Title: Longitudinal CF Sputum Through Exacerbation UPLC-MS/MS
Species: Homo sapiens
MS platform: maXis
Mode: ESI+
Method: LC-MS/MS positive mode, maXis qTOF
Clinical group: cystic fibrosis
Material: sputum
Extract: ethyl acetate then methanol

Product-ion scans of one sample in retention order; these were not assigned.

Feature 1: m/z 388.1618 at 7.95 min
116.9036:43 121.1037:40 135.1157:40 147.1163:52 160.0318:47 163.1541:40 168.8270:50 189.0108:40 215.0563:40 235.7347:49 243.2073:47 247.8978:40 251.0581:47 262.1254:52 269.0519:60 269.1465:47 295.1868:40 296.0404:47 296.1705:40 311.1873:75 312.1867:40 313.2046:100 327.1938:40 331.2094:56 343.1921:43 356.1390:41 365.6529:47 373.3527:45

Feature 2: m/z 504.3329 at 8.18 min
138.1400:23 161.0901:20 162.1292:21 165.0853:22 184.0688:24 185.0173:27 206.1095:24 234.1033:20 236.1234:38 252.1189:30 255.1396:20 265.2668:50 290.1869:22 303.1537:35 321.0802:20 329.2117:21 334.2833:21 337.2024:23 343.7754:21 381.0742:21 392.1959:27 427.3349:29 430.3306:20 442.2867:37 444.2971:57 471.2392:20 473.7943:22 504.3280:100

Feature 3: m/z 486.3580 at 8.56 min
107.0754:12 113.1266:10 117.8926:11 167.0694:10 197.0853:10 225.0846:13 294.2162:10 308.2755:11 311.2860:11 313.1733:10 337.1958:13 346.7548:10 357.7403:10 359.2466:10 361.0622:11 366.3687:11 372.2127:11 374.1722:13 374.2280:100 375.2281:18 410.2150:10 414.0670:13 421.2207:10 438.4229:10 440.3699:10 483.8356:12 484.1594:12 486.3592:84

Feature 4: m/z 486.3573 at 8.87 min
132.9605:11 150.0579:10 159.1197:9 163.0702:9 205.0773:8 205.1039:9 206.0297:10 220.0963:8 227.2588:10 234.2559:9 245.0251:9 248.9102:8 262.1066:9 263.1094:9 283.2696:8 319.0534:9 323.2057:11 342.1917:9 356.8412:9 369.9822:9 374.2289:56 381.1637:11 411.3672:8 424.0454:9 433.2445:8 456.0962:10 483.4974:10 486.3537:100

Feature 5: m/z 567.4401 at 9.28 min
94.0357:16 116.1501:16 121.0096:16 144.0696:14 151.1465:16 175.1113:39 202.1212:74 211.0629:27 220.1286:24 228.0692:18 229.0193:15 230.1150:35 231.0827:15 235.0665:18 248.1222:100 249.1292:37 266.1341:85 267.1436:23 277.1730:47 278.1753:24 279.1890:97 280.1912:33 298.8671:16 313.1763:69 327.1511:34 329.1733:40 414.1708:25 556.9469:15

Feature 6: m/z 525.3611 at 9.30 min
93.0105:21 173.1140:18 184.0683:21 184.1021:18 207.0569:26 210.0947:20 225.0674:20 227.0789:18 235.1672:20 249.9184:18 250.1480:18 254.2795:20 256.9123:19 263.1967:31 264.1966:23 265.2645:18 265.8868:28 283.9729:29 285.1470:90 286.1493:35 294.1133:27 313.1784:100 314.1815:38 338.1856:18 344.1922:20 372.8031:19 381.0316:20 490.3928:22

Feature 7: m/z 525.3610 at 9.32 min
123.0017:22 128.8349:30 133.0978:19 142.9946:25 150.1452:17 176.0923:18 195.0959:18 197.0844:27 235.1629:24 244.3090:17 255.1487:26 264.2604:19 271.1333:18 285.1501:100 286.1382:27 287.1349:18 299.2238:19 312.1606:29 313.1743:60 314.1856:16 327.1429:21 340.2950:24 344.2025:18 398.4873:16 408.8046:22 439.0168:16 505.9060:21 522.5980:19

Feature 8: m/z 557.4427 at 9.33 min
112.0141:74 169.0385:50 178.1622:56 180.1348:54 183.1691:62 214.1350:52 224.0674:55 237.1108:100 241.0654:43 242.0727:54 251.0795:52 255.1137:53 258.1405:43 313.0347:56 327.2112:46 354.3050:48 361.2137:43 386.2274:46 388.2391:54 397.2773:55 446.2643:51 448.2857:47 448.4518:53 491.2994:71 494.7087:57 497.9966:46 555.3703:71 555.4629:44

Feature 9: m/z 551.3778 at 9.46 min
111.1172:42 122.0969:39 219.1675:41 221.1447:38 227.1925:36 251.1333:32 251.1774:34 257.8756:38 261.1782:47 263.1951:34 266.1493:42 270.2337:34 273.2500:35 282.2792:54 291.2344:40 311.1598:100 311.2993:35 312.1645:46 313.1805:86 314.1726:32 314.1824:31 315.1728:31 383.2979:34 421.3133:31 467.3765:32 482.3259:32 487.1998:31 522.9670:35

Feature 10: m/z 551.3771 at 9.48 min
54.9242:23 142.0451:21 150.8995:21 179.2127:28 198.0857:25 205.1170:23 257.3077:21 261.1799:25 262.9566:23 266.1333:27 298.3443:30 311.1613:100 311.2946:44 312.1635:42 313.1763:84 314.1781:41 315.1714:20 371.9164:26 379.4142:22 392.4760:27 479.3040:21 487.5823:29 501.5947:30 519.2399:21 519.4529:27 527.3293:22 548.4828:26 549.3962:25

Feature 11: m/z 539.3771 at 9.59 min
107.0732:22 111.8671:27 123.9125:17 169.1218:27 201.1234:17 223.0629:19 224.2378:21 237.1385:22 263.0827:22 264.2665:73 281.1781:19 285.8700:27 286.2232:21 299.1637:86 300.1662:21 301.1511:17 310.1953:26 312.1531:18 313.1761:100 314.1844:34 315.1754:18 363.7728:18 385.2052:18 391.2599:25 395.0260:18 492.5052:19 535.3345:18 536.5685:18

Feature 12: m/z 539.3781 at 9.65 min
128.8737:8 172.1249:7 177.0442:7 179.8177:8 185.1182:9 200.0558:8 212.0655:7 216.7659:7 226.1329:7 236.2357:7 249.1805:7 254.7524:7 263.1940:10 264.2029:7 264.2640:9 266.1725:8 279.1672:8 283.2797:7 299.1609:100 299.3073:8 300.1650:23 301.0440:7 301.1688:16 313.1772:98 313.2186:7 314.1800:17 315.1818:11 462.6525:7

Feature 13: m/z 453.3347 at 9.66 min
107.9765:12 136.1139:11 167.0075:10 178.8243:11 187.0323:100 188.0359:9 191.0644:11 191.1716:12 193.0019:9 206.0469:11 219.1714:11 221.1835:14 228.8718:11 247.0530:9 252.9841:9 264.2744:13 300.7197:13 302.8273:10 306.0964:10 316.0020:9 321.2813:11 341.0925:11 350.3115:10 368.3162:11 394.8243:13 424.1192:11 435.3377:10 451.3471:8

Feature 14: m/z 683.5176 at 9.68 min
157.8429:12 184.0718:16 186.8597:13 229.1527:13 233.0791:14 237.1844:12 251.0874:63 253.2342:13 262.1418:21 269.0985:54 288.1188:19 306.1386:30 307.1509:19 308.1460:100 309.1529:37 311.1097:13 325.1700:22 326.1513:17 364.2110:20 365.2140:16 381.2320:15 382.2235:16 440.3987:12 467.4119:15 519.3786:28 520.3691:15 628.4586:16 643.2948:14

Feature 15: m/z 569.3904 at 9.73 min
90.0030:17 153.8479:16 181.8905:18 187.0444:19 194.0504:15 207.1416:18 211.0558:15 237.8769:21 238.1408:16 248.1232:19 250.0725:15 282.2725:15 283.2728:16 287.0209:16 311.2889:20 313.1797:28 314.1766:15 328.1588:18 329.1711:100 330.1783:17 331.1783:27 417.3224:15 516.1627:15 529.4095:16 537.0103:16 566.3024:15 566.6215:16 567.6353:18

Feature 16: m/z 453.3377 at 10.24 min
67.0646:9 114.9742:11 118.9684:4 123.1124:7 185.8686:6 186.9521:13 187.0346:100 188.0362:11 192.8997:4 205.0460:9 228.1743:13 275.8904:13 334.1600:4 370.3114:5 403.1473:6 413.0634:12 424.2217:10 425.1398:10 435.8069:5 450.2957:10 453.3369:12

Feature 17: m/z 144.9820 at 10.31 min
93.9795:73 103.0734:47 105.0412:58 120.0834:92 121.9672:73 130.0478:44 131.0601:100 132.0673:80 133.9642:86

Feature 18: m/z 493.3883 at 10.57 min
119.0071:11 121.1056:12 152.1503:9 157.0141:10 157.9075:9 160.8830:10 185.8303:10 187.0318:9 218.9761:9 219.2116:9 223.1248:10 255.9406:12 264.8270:9 269.1318:22 269.2831:10 284.2944:11 297.2011:9 348.9385:11 363.8213:12 370.8926:11 381.2549:77 382.2624:20 383.2657:11 426.8507:9 453.3513:13 465.1191:10 488.2583:10 493.3838:100

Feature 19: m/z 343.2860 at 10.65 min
98.9900:79 114.9913:57 125.0019:66 184.0597:54 230.7412:69 264.2647:100 265.2712:36 268.0970:35 287.2133:5

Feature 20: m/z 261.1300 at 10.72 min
47.0364:26 120.0794:12 133.0890:27 139.0931:22 140.0682:46 161.1180:34 171.0802:35 175.0651:100 175.0835:24 176.0665:19 177.7887:38 185.1724:17 188.0639:45 206.0926:30 227.2739:31 230.9376:32 233.1049:41 245.0907:40 245.1218:35 246.1131:35 247.1282:29 248.1281:40 259.1810:41 261.1301:53

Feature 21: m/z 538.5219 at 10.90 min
108.9623:3 121.0946:3 123.1137:3 129.1040:3 135.1140:3 196.9313:4 211.9872:3 217.8330:3 233.1824:3 234.2223:3 235.9514:3 236.2325:4 237.2393:3 246.1689:3 250.8982:3 252.2640:14 256.2540:4 264.2648:100 264.8403:3 265.2674:22 276.0355:3 278.7385:3 282.2744:22 283.2812:6 297.1946:3 483.4497:3 520.5121:5 536.5801:4

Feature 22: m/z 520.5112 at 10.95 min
101.9497:5 121.0945:4 122.0945:10 124.0293:6 128.9838:5 132.1037:5 135.1140:5 147.9041:5 170.0924:6 187.2370:5 215.8875:5 221.0023:5 225.9407:5 235.9812:5 240.1516:6 250.2479:7 252.2645:31 255.2119:5 255.2437:5 256.2575:7 260.2087:5 264.2638:100 265.2672:28 266.2693:5 282.2747:31 283.2747:12 371.7964:5 504.4928:5

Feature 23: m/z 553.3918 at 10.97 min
109.0643:7 122.0975:8 133.0821:7 181.0468:13 240.7601:9 247.8728:7 257.1357:10 263.1938:11 268.2967:20 283.2718:8 284.2953:23 286.2972:7 293.1797:8 302.8308:10 313.1780:100 313.6790:7 314.1778:24 315.1798:9 355.0777:7 373.2452:9 483.4632:7 514.3663:8 530.4447:7 534.5577:9 545.4553:10 550.6289:9 551.2211:8 551.3757:8

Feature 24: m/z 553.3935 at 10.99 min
97.8673:6 109.0496:7 111.1174:6 121.1058:7 122.0949:8 145.9663:7 149.0145:6 163.1464:8 163.8432:7 177.1023:7 244.2350:6 263.1911:6 268.2962:13 311.2960:8 313.1330:9 313.1766:100 314.1794:26 315.1692:9 355.0706:6 383.7230:8 474.3965:6 495.4888:6 503.5523:8 534.5475:10 550.6235:13 551.4496:6 551.5243:7 551.6282:7

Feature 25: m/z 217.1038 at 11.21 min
94.9071:39 103.0309:36 107.0605:30 122.0286:43 124.9969:30 133.0907:46 142.0874:45 146.0788:100 147.1094:35 152.9090:38 157.0811:42 158.0897:69 161.1022:26 169.0538:21 172.0747:35 173.0858:26 173.1098:41 174.1059:43 175.1196:33 183.0828:42 185.1013:35 186.1120:28 187.1172:28 189.0621:32 200.1113:26 202.1478:37 203.0650:27 215.1550:33

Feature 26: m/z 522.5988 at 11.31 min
95.0854:44 116.0724:57 122.0944:55 149.1304:51 156.9987:45 193.9915:45 197.1819:56 213.9630:51 244.9836:44 253.2330:44 264.2676:66 265.2653:100 266.2843:56 281.9711:48 282.2851:46 284.2970:55 309.2908:53 322.9076:70 345.9828:52 352.1364:57 423.2863:44 463.2196:55 501.8870:60 502.3772:47 504.5550:67 512.7098:55 519.4329:47 520.5804:53

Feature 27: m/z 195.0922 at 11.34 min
56.9826:10 88.9307:12 91.9910:7 108.0838:8 108.8439:7 110.0966:7 115.0508:10 117.0303:7 117.0475:10 121.0882:7 135.1042:7 138.1328:9 148.0448:8 150.1250:20 164.1410:10 166.0627:11 168.0833:9 169.0602:17 179.0502:11 179.0704:12 181.0844:9 182.0889:8 183.0967:18 193.0624:7 195.0883:100

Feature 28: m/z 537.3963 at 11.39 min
109.1034:18 159.1144:20 174.8568:18 176.0475:21 185.7923:22 204.2574:17 225.0570:23 238.1190:17 252.2657:30 256.2585:19 257.2659:16 264.2671:87 266.2815:41 267.2925:16 282.2729:40 284.2888:69 290.8238:17 297.2388:16 302.3082:18 335.2180:20 359.9393:22 426.7890:17 466.0846:19 502.4007:16 522.5148:82 523.7994:24 535.3628:34 537.3901:100

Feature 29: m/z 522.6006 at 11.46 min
122.1017:7 189.1643:10 192.1797:7 251.1594:9 256.2630:9 266.2843:18 278.0589:9 284.2853:8 335.9334:8 350.2116:10 361.7424:7 379.4695:11 385.2721:10 402.3536:8 431.8678:8 434.1110:9 462.4095:10 477.3739:8 484.9345:10 485.1841:9 499.1579:9 502.4962:11 505.3447:8 509.4126:8 519.6673:8 520.2977:8 520.3586:11 522.5962:100

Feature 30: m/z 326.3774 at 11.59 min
118.9207:26 129.9484:36 186.2187:37 188.0633:24 198.1251:24 203.0318:12 207.0989:28 210.9202:20 214.1153:35 215.8855:30 216.8627:3 222.9946:24 263.2505:19 310.7491:19 311.1419:23 311.3489:35 312.1425:19 326.3770:100

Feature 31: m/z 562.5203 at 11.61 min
159.0238:17 184.0771:25 195.1207:15 261.2556:8 267.2855:18 275.1365:16 301.1187:12 302.1411:15 324.1921:11 438.6663:13 514.7205:15 517.3319:9 525.4156:12 534.4628:10 547.6290:20 550.7238:21 554.9092:11 559.4678:9 559.5355:21 560.5198:18 560.7246:24 562.5125:100

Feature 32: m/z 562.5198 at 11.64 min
237.7866:68 259.7591:68 263.2035:60 284.1724:48 318.3946:40 327.8151:52 354.9404:38 355.9792:62 372.3057:41 391.8358:57 418.1940:54 450.9134:47 477.3179:48 503.9645:43 508.5156:70 542.3717:38 546.5159:48 547.5998:54 548.8525:40 559.1185:56 559.3960:40 559.5151:100 559.5795:42 560.2336:48 560.3890:58 560.4502:64 560.5064:82 560.8269:43

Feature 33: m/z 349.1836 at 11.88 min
98.9841:26 109.0995:30 121.1038:27 130.0777:13 182.0383:17 184.0694:53 208.1995:29 245.1811:18 262.2576:19 264.2646:44 265.2584:21 296.2255:25 309.1875:28 321.1355:27 347.1584:23 349.1786:100

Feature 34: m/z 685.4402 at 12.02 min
149.0410:23 177.1074:23 184.0722:24 205.1055:26 205.1909:23 210.2502:22 215.9260:20 224.1242:23 227.0247:22 239.0776:21 243.0549:20 273.1350:25 303.0933:24 304.3550:21 311.2870:43 338.9355:20 341.0153:40 355.0654:35 356.0626:27 357.1676:20 382.2939:23 507.4242:21 552.3226:21 602.6978:24 627.4335:27 683.4576:23 683.5408:36 685.4374:100

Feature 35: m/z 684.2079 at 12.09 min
129.0587:34 184.0717:26 203.8570:24 204.9603:25 221.0757:36 224.9229:32 225.0363:24 239.0914:42 295.1039:26 297.2678:34 299.0110:27 299.0566:39 300.0599:29 341.0056:57 342.0116:45 345.0042:24 355.0646:100 357.0662:33 359.0244:42 361.0243:30 382.2941:24 401.6984:30 419.0109:25 429.0862:58 431.0811:33 489.0456:26 627.4537:25 682.6235:45

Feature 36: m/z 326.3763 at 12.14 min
121.0962:30 136.1129:32 139.1155:31 143.8657:29 160.0860:30 173.0015:26 186.1439:37 186.2180:100 187.1030:13 207.0687:14 214.1196:26 238.8703:30 258.8845:30 261.1552:27 263.0066:21 267.0734:6 268.2611:38 273.7321:29 280.8526:32 285.2864:38 297.1550:24 301.8464:26 306.0699:28 309.1360:37 312.1508:32 313.7129:34 324.1839:31 324.2591:33

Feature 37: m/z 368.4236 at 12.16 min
95.0875:24 100.1109:22 133.0887:28 133.9735:11 147.0614:20 170.1056:24 199.9934:20 225.8185:14 238.1558:16 269.1035:9 273.0987:16 285.0661:5 287.0845:22 296.3033:24 324.3173:25 324.3682:28 325.3250:50 326.9632:10 330.7684:21 336.1254:25 340.1411:24 346.0502:11 351.1823:17 368.4258:100

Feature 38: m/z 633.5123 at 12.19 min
121.1036:31 123.0417:24 160.0745:25 217.0266:30 254.2344:28 264.2678:29 268.2944:67 269.3064:33 281.2433:27 286.3161:29 305.2131:26 311.2891:24 319.1352:28 328.2519:28 336.2610:24 372.7841:31 523.4818:24 548.8745:34 562.8670:27 613.9666:26 616.6725:35 617.6517:28 618.6416:28 618.6542:51 631.5131:24 631.5521:25 631.6213:26 633.5035:100

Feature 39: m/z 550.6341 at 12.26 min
107.0505:42 115.9635:50 122.0948:52 127.1073:35 229.0040:35 250.8909:30 263.1998:40 264.2645:47 282.2694:29 284.2846:28 298.3374:35 300.9264:46 301.0575:52 311.2222:39 313.1807:100 314.1807:34 397.2582:35 419.1975:32 422.4861:42 454.2585:32 468.5230:37 476.5039:35 504.3469:29 547.2631:29 548.5176:40 548.5620:31 548.6124:44 548.6278:36

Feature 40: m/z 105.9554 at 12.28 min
69.6340:43 88.9157:10 93.0603:100

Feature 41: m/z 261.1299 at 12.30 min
110.1193:36 160.1167:39 161.9946:34 163.1179:38 173.0910:20 174.0973:42 175.0609:100 176.0605:38 176.1344:45 188.0680:32 189.0785:41 198.1243:42 201.1029:33 216.0922:31 220.2460:31 231.0999:34 233.0987:13 236.7334:37 236.7824:27 243.0793:37 244.1036:44 245.1145:96 246.1166:50 246.2181:54 247.1179:32 248.1222:76 253.7683:20 259.1351:31

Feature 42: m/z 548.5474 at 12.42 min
79.9094:52 121.1014:37 131.8848:52 137.1320:43 144.0313:40 151.1268:47 177.1078:48 213.1180:40 221.0059:37 244.1013:36 264.2633:100 266.2755:45 275.1176:33 278.0184:45 282.2628:39 313.1691:53 314.0356:52 329.2333:36 358.1986:36 379.2090:37 389.6717:38 528.5724:31 529.4370:41 545.5012:48 545.7846:36 546.3954:40 546.4493:53 548.5435:36

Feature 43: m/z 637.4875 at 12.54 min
151.1462:14 161.8253:11 172.1220:12 172.9135:13 177.1048:12 241.1672:11 262.9402:17 268.2907:38 272.7374:13 283.2587:23 312.1911:11 313.1371:14 313.1757:100 314.1781:31 322.1370:12 327.3303:13 338.2731:12 347.3031:15 348.3073:11 397.2687:84 398.2719:19 399.2676:17 465.2693:12 592.1729:12 614.6262:13 634.5580:15 635.1794:13 637.4875:67

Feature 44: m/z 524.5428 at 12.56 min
111.1174:15 112.1176:16 169.8363:14 170.1138:14 185.0019:13 205.0374:13 229.9804:15 232.9458:15 237.7575:15 239.2287:14 255.7883:14 256.2637:64 257.2603:13 268.2970:100 269.0551:17 269.3032:42 271.1209:12 286.3091:27 287.3143:18 345.3557:17 392.3857:12 501.6130:15 506.5244:33 507.5415:15 507.7656:12 521.4225:16 522.2676:12 522.5903:37

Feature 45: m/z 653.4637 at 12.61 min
77.0694:31 139.9174:26 173.1097:30 252.2566:25 283.2759:36 284.1704:31 351.3727:24 370.3184:26 381.2758:36 413.2607:36 416.2460:28 428.3726:22 486.2652:22 551.3555:23 587.5309:27 595.4347:22 609.3076:23 613.3252:21 633.4112:41 633.6314:27 636.4583:23 645.4210:21 649.5406:21 650.4584:25 650.5315:46 650.6664:24 651.5481:37 653.4601:100

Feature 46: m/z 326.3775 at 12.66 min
101.0284:26 104.0897:37 112.9360:25 150.1236:22 167.9648:11 171.0514:23 177.0864:17 183.0968:22 186.2207:78 187.1151:22 193.8620:19 199.0273:20 201.2558:19 202.0918:24 230.8557:21 250.3084:12 260.1421:19 301.0989:34 314.1765:26 324.2289:26 324.2934:18 326.3740:100

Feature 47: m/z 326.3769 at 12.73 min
90.0463:44 114.1249:64 131.0820:45 147.9747:44 161.1001:37 184.0804:51 186.2211:100 192.8691:37 208.1044:39 220.8639:37 223.0893:26 230.8587:43 231.8934:34 237.9228:55 257.0652:45 259.1229:50 269.0157:50 269.1756:20 307.2803:36 307.9815:38 308.1176:40 324.1453:47

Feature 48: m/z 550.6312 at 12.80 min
226.1586:44 228.9157:32 263.1941:100 266.2716:43 268.3039:74 284.2833:63 308.0814:62 310.0920:80 313.0902:46 313.1693:67 314.1786:60 333.2099:66 346.9932:26 418.1335:52 441.2481:52 443.7374:49 461.2394:47 474.0173:40 474.2425:43 475.2002:38 483.3643:68 515.2028:44 524.0253:72 545.7774:68 547.3351:46 547.4142:48 548.3918:40 548.6073:47

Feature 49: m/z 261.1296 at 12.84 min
130.9068:67 131.9922:70 132.0699:70 137.0948:59 138.9219:62 141.9978:44 144.1436:46 145.0691:77 146.0625:47 150.1310:60 160.1097:46 167.8412:47 175.0544:66 189.0627:61 194.0948:56 205.8556:53 221.0977:100 222.1340:67 234.0398:49 236.1318:49 245.1178:64 245.2058:55 246.1113:75 247.1030:59 248.0700:64 248.1279:92 249.1299:60 261.1272:46

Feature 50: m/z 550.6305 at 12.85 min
115.9615:11 145.1003:13 179.1063:13 302.0144:10 313.1782:15 314.1803:12 324.1575:18 344.8791:11 347.1581:9 384.1985:12 413.2452:10 452.1714:10 453.1065:15 471.3345:11 494.8339:16 498.9571:13 507.2279:11 517.6552:15 524.8024:15 525.1168:9 527.8550:12 534.6994:13 535.3066:11 535.4263:13 546.4402:16 548.4972:12 548.5950:11 550.6265:100

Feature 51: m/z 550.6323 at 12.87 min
122.0885:10 242.0181:12 266.2879:12 295.2065:13 300.9296:11 313.0783:9 313.1770:25 322.2773:10 333.1904:13 334.2041:10 338.2449:10 339.3468:9 363.1855:10 365.1820:10 366.1176:12 370.6527:13 376.3299:10 415.0147:9 451.2042:11 451.4535:11 457.4998:14 482.9436:9 486.4423:12 534.4842:11 541.7555:18 547.4739:14 548.6146:15 550.6271:100
